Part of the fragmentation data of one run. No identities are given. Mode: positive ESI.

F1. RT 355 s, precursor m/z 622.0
[85.1:8]
[138.0:10]
[227.0:8]
[251.9:7]
[286.0:8]
[286.9:7]
[289.0:7]
[291.9:7]
[297.2:7]
[306.5:7]
[350.0:9]
[352.0:8]
[364.0:6]
[393.8:7]
[453.0:8]
[478.1:7]
[490.0:9]
[505.1:13]
[537.5:8]
[539.1:8]
[540.0:10]
[558.0:7]
[581.7:8]
[604.7:9]
[621.9:9]
[622.0:18]
[622.0:100]
[622.4:32]

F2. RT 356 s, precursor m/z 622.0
[150.0:5]
[229.0:6]
[267.2:4]
[287.9:8]
[290.0:5]
[290.9:11]
[297.2:5]
[308.9:5]
[330.0:4]
[331.8:7]
[332.0:6]
[335.0:5]
[352.9:4]
[364.5:5]
[392.1:5]
[394.0:6]
[412.0:5]
[415.0:6]
[416.0:5]
[424.3:5]
[438.9:5]
[476.0:6]
[500.8:4]
[540.0:9]
[601.9:5]
[622.0:6]
[622.0:100]
[622.4:11]

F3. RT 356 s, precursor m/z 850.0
[176.0:10]
[192.9:14]
[244.1:12]
[255.0:10]
[293.0:11]
[315.9:10]
[338.0:13]
[372.9:13]
[379.0:10]
[411.0:13]
[427.4:13]
[452.9:10]
[455.0:15]
[514.8:10]
[523.5:10]
[524.0:10]
[567.4:13]
[584.0:13]
[614.0:13]
[656.0:12]
[675.6:13]
[709.3:13]
[749.0:12]
[792.1:10]
[808.0:100]
[809.0:26]
[850.0:16]
[850.0:42]

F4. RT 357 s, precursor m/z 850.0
[75.1:8]
[174.9:8]
[176.0:14]
[224.9:9]
[225.9:9]
[283.1:9]
[349.0:8]
[349.8:9]
[367.2:9]
[524.0:9]
[535.8:8]
[575.0:10]
[578.1:11]
[642.4:11]
[653.9:9]
[656.0:10]
[696.0:8]
[705.2:8]
[720.1:9]
[738.0:12]
[763.1:11]
[770.0:8]
[807.9:8]
[808.0:100]
[808.7:10]
[809.0:29]
[850.0:17]
[850.1:38]

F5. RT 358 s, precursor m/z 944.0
[115.0:7]
[190.1:8]
[217.0:7]
[245.1:7]
[258.1:7]
[275.0:8]
[303.0:7]
[339.2:7]
[342.0:8]
[344.8:7]
[346.4:7]
[478.8:7]
[479.1:8]
[551.9:10]
[573.7:7]
[658.1:7]
[669.4:8]
[693.2:7]
[697.4:10]
[774.5:8]
[802.5:12]
[807.8:7]
[827.9:7]
[856.7:7]
[859.0:7]
[925.5:7]
[943.9:12]
[944.0:100]

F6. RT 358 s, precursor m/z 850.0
[175.0:6]
[208.1:6]
[312.2:9]
[315.0:7]
[330.2:8]
[389.4:6]
[420.4:10]
[431.9:7]
[434.8:8]
[441.0:8]
[533.8:7]
[554.0:7]
[569.9:7]
[572.0:10]
[656.0:10]
[657.0:8]
[666.0:7]
[676.0:7]
[696.0:9]
[700.3:8]
[736.6:8]
[758.6:6]
[771.4:7]
[778.0:7]
[808.0:100]
[809.0:21]
[829.0:9]
[850.0:34]

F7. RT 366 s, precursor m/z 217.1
[88.9:6]
[109.0:10]
[133.9:8]
[135.9:15]
[142.0:9]
[147.0:9]
[148.0:9]
[151.0:8]
[168.9:8]
[169.0:11]
[175.0:12]
[177.0:18]
[179.5:17]
[182.9:10]
[188.7:14]
[193.0:5]
[193.6:11]
[195.0:7]
[196.0:8]
[200.1:8]
[203.5:9]
[204.1:9]
[205.4:9]
[206.9:7]
[209.0:6]
[217.1:10]
[217.1:100]
[217.2:8]

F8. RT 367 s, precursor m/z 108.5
[87.0:13]
[96.0:8]
[98.5:100]
[106.0:13]

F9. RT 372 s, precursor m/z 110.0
[78.0:10]
[87.0:17]
[87.5:9]
[95.0:9]
[96.0:27]
[98.0:8]
[98.5:100]
[98.7:6]
[99.0:19]
[99.9:5]
[107.5:14]

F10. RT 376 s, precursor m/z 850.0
[81.0:7]
[128.0:8]
[185.2:6]
[205.1:6]
[229.1:7]
[291.0:8]
[319.9:8]
[329.0:6]
[359.9:6]
[360.9:6]
[412.9:6]
[421.2:7]
[452.9:6]
[560.0:8]
[643.8:8]
[675.9:6]
[686.8:10]
[703.1:11]
[720.9:6]
[722.7:6]
[736.9:7]
[748.8:6]
[753.0:7]
[808.0:100]
[809.0:10]
[812.3:6]
[847.9:6]
[850.1:50]

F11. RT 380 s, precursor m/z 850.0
[154.9:9]
[235.0:10]
[257.0:11]
[346.1:9]
[387.2:9]
[402.9:10]
[426.9:9]
[428.0:10]
[432.0:9]
[495.5:11]
[540.7:9]
[616.1:10]
[676.0:12]
[677.0:9]
[678.7:11]
[694.0:14]
[741.1:9]
[741.8:12]
[757.9:10]
[765.4:10]
[808.0:100]
[809.0:10]
[809.0:11]
[813.1:12]
[829.4:9]
[839.8:9]
[850.0:14]
[850.0:56]

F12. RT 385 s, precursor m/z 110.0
[81.0:7]
[87.0:15]
[88.0:15]
[89.5:5]
[95.0:6]
[95.0:10]
[96.0:35]
[97.0:6]
[97.0:8]
[97.5:7]
[98.5:100]
[99.0:11]
[105.0:9]
[107.5:21]
[108.5:9]

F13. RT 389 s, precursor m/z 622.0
[183.0:6]
[187.0:4]
[197.0:5]
[211.0:5]
[244.9:10]
[245.9:5]
[250.9:4]
[254.9:9]
[262.9:4]
[268.9:5]
[274.9:6]
[277.0:5]
[314.9:4]
[334.6:5]
[415.9:5]
[424.5:8]
[458.0:5]
[478.0:8]
[497.1:4]
[534.0:8]
[540.0:5]
[540.9:7]
[545.1:6]
[548.8:7]
[586.4:5]
[620.2:5]
[622.0:100]
[622.4:6]

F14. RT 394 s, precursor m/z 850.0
[129.1:6]
[131.0:8]
[155.0:6]
[158.0:7]
[187.9:6]
[229.0:6]
[237.0:7]
[248.9:10]
[299.3:8]
[300.0:8]
[357.2:6]
[376.1:7]
[410.4:8]
[438.0:7]
[482.8:7]
[564.0:10]
[673.8:9]
[676.0:13]
[677.0:7]
[680.9:6]
[696.0:8]
[723.8:7]
[803.3:6]
[808.0:100]
[808.9:8]
[809.0:17]
[847.4:7]
[850.1:17]

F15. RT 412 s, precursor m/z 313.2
[83.9:7]
[109.0:5]
[131.0:9]
[149.1:20]
[161.4:11]
[168.5:11]
[177.0:13]
[184.0:7]
[204.9:11]
[210.9:10]
[218.9:10]
[230.0:11]
[244.9:11]
[250.9:7]
[257.2:7]
[262.2:9]
[280.0:7]
[285.0:18]
[286.9:11]
[292.4:10]
[293.1:11]
[299.2:9]
[301.0:7]
[313.2:100]
[313.3:19]

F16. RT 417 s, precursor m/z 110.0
[86.5:7]
[87.0:78]
[95.0:6]
[97.0:12]
[97.5:8]
[98.0:11]
[98.0:28]
[98.2:8]
[98.3:5]
[98.5:100]
[99.0:9]
[99.5:9]
[105.0:11]
[107.0:8]
[108.5:16]

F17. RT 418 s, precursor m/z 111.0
[75.4:22]
[78.0:12]
[87.0:13]
[88.0:12]
[88.0:18]
[89.5:17]
[96.0:53]
[97.0:13]
[97.5:17]
[98.5:100]
[98.8:8]
[99.0:36]
[99.5:24]
[99.5:21]
[99.7:21]
[105.4:7]
[106.2:7]
[108.0:12]
[108.5:100]
[108.6:14]
[109.5:21]

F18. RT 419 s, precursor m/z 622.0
[208.0:4]
[219.1:4]
[228.3:4]
[246.0:5]
[271.9:4]
[276.2:4]
[281.1:5]
[287.9:9]
[330.0:8]
[330.9:4]
[332.0:4]
[336.6:4]
[344.0:5]
[375.3:5]
[396.0:4]
[416.0:5]
[439.0:5]
[439.8:6]
[451.4:5]
[471.7:5]
[476.0:12]
[523.0:5]
[531.1:4]
[540.0:11]
[541.9:4]
[558.0:7]
[568.5:4]
[622.0:100]

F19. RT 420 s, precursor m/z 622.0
[86.1:7]
[210.9:5]
[225.2:7]
[245.9:5]
[247.1:9]
[274.9:5]
[351.2:5]
[354.0:7]
[392.9:7]
[397.5:5]
[428.8:6]
[456.0:10]
[456.1:6]
[456.5:6]
[458.6:5]
[476.0:7]
[524.5:5]
[540.0:11]
[540.0:9]
[544.3:5]
[558.0:6]
[572.9:9]
[586.0:6]
[593.2:7]
[599.1:5]
[609.6:5]
[622.0:100]
[622.4:6]

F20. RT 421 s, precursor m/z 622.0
[229.0:6]
[265.9:8]
[269.9:6]
[274.9:4]
[290.9:11]
[298.3:5]
[299.3:9]
[301.0:5]
[304.0:5]
[382.9:5]
[392.0:6]
[411.3:5]
[414.0:7]
[418.9:5]
[423.3:5]
[424.2:5]
[426.7:5]
[475.3:6]
[485.0:5]
[519.1:5]
[533.0:5]
[540.0:6]
[558.0:5]
[561.8:7]
[565.6:5]
[587.1:5]
[621.9:5]
[622.0:100]

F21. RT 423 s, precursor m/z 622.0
[159.1:6]
[181.0:5]
[186.0:7]
[212.0:5]
[242.9:5]
[249.0:5]
[286.0:5]
[288.0:5]
[291.9:5]
[299.2:6]
[312.1:6]
[332.0:5]
[376.9:4]
[387.1:6]
[391.4:5]
[414.0:5]
[458.0:8]
[468.8:5]
[476.0:5]
[501.0:5]
[515.2:5]
[524.5:6]
[540.0:12]
[542.1:6]
[558.0:5]
[575.2:6]
[591.2:5]
[622.0:100]

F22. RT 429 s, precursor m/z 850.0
[176.0:8]
[190.9:8]
[230.9:8]
[245.9:8]
[264.3:8]
[349.0:9]
[390.9:9]
[427.0:8]
[451.0:9]
[460.2:13]
[474.9:8]
[538.9:11]
[544.0:10]
[553.4:8]
[601.9:10]
[611.1:9]
[641.0:9]
[647.3:8]
[676.0:26]
[686.8:9]
[713.6:10]
[757.4:11]
[807.0:13]
[808.0:100]
[809.0:9]
[810.0:9]
[848.5:9]
[850.0:48]

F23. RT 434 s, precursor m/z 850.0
[105.1:10]
[133.0:14]
[145.4:12]
[168.9:9]
[185.9:10]
[187.9:11]
[235.0:15]
[255.0:10]
[340.9:10]
[351.0:12]
[385.3:10]
[395.3:14]
[411.0:17]
[426.1:11]
[455.9:12]
[464.3:14]
[486.8:12]
[496.0:15]
[625.0:12]
[688.5:10]
[737.2:17]
[740.3:10]
[778.9:10]
[782.9:15]
[807.8:12]
[808.0:100]
[809.0:25]
[850.1:46]

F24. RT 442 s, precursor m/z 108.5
[85.0:4]
[87.0:31]
[96.0:4]
[96.0:26]
[97.5:5]
[98.5:100]

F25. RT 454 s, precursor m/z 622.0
[165.6:6]
[183.1:4]
[211.0:5]
[238.9:4]
[240.3:4]
[245.9:5]
[247.1:4]
[289.9:6]
[335.2:6]
[352.0:6]
[392.0:5]
[394.0:5]
[412.0:4]
[413.9:5]
[445.0:6]
[456.0:5]
[476.0:4]
[490.1:4]
[491.1:5]
[527.4:5]
[540.0:11]
[542.5:5]
[558.0:5]
[559.2:6]
[566.9:5]
[619.4:9]
[620.5:5]
[622.0:100]

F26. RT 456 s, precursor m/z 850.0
[185.9:21]
[195.7:14]
[293.2:14]
[297.9:18]
[343.0:12]
[382.1:14]
[386.3:12]
[416.0:16]
[419.0:15]
[422.8:14]
[474.1:22]
[502.0:13]
[542.3:13]
[544.0:17]
[557.4:15]
[586.3:14]
[597.1:16]
[604.8:14]
[629.0:12]
[656.0:19]
[676.0:21]
[686.0:17]
[729.6:16]
[734.3:13]
[742.1:15]
[808.0:100]
[809.0:19]
[850.0:68]

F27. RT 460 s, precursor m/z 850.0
[151.0:7]
[175.1:9]
[191.0:9]
[223.1:9]
[235.9:7]
[297.9:7]
[332.0:7]
[385.3:8]
[441.0:8]
[465.2:9]
[486.5:12]
[524.0:7]
[526.5:8]
[529.4:7]
[564.0:12]
[588.5:8]
[606.1:8]
[619.0:7]
[619.0:8]
[648.1:7]
[676.0:12]
[793.1:12]
[798.8:8]
[808.0:100]
[808.9:7]
[809.0:19]
[847.6:11]
[850.0:31]

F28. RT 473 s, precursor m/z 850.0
[84.0:15]
[163.0:13]
[234.9:14]
[245.9:12]
[279.0:12]
[311.2:12]
[320.9:12]
[349.0:15]
[365.2:12]
[385.3:20]
[429.4:13]
[431.9:14]
[472.0:14]
[479.6:16]
[541.8:16]
[542.7:14]
[639.6:14]
[655.9:12]
[656.0:21]
[674.8:16]
[699.8:13]
[731.0:12]
[752.8:19]
[808.0:100]
[809.0:14]
[816.0:15]
[817.1:14]
[850.1:39]

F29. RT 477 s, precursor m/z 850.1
[115.1:10]
[129.0:10]
[131.1:9]
[171.1:9]
[229.1:8]
[268.9:9]
[299.3:10]
[385.3:19]
[386.3:10]
[495.7:8]
[533.2:8]
[544.0:9]
[583.3:10]
[608.9:9]
[625.5:10]
[626.3:10]
[676.0:21]
[688.2:10]
[698.8:11]
[755.0:9]
[756.1:10]
[791.3:8]
[808.0:100]
[809.0:27]
[810.0:11]
[832.0:9]
[841.3:9]
[850.0:73]

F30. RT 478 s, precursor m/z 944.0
[140.0:10]
[149.0:13]
[170.0:18]
[198.9:9]
[241.0:10]
[261.2:11]
[265.2:14]
[276.9:9]
[385.3:12]
[451.9:10]
[464.3:11]
[470.7:16]
[472.9:16]
[522.1:9]
[523.1:9]
[552.7:9]
[614.4:10]
[622.8:11]
[653.9:14]
[657.0:11]
[661.5:11]
[698.5:12]
[710.6:9]
[751.8:10]
[780.7:11]
[840.3:10]
[881.3:11]
[944.0:100]

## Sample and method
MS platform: maXis
Sample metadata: run type: blank
Title: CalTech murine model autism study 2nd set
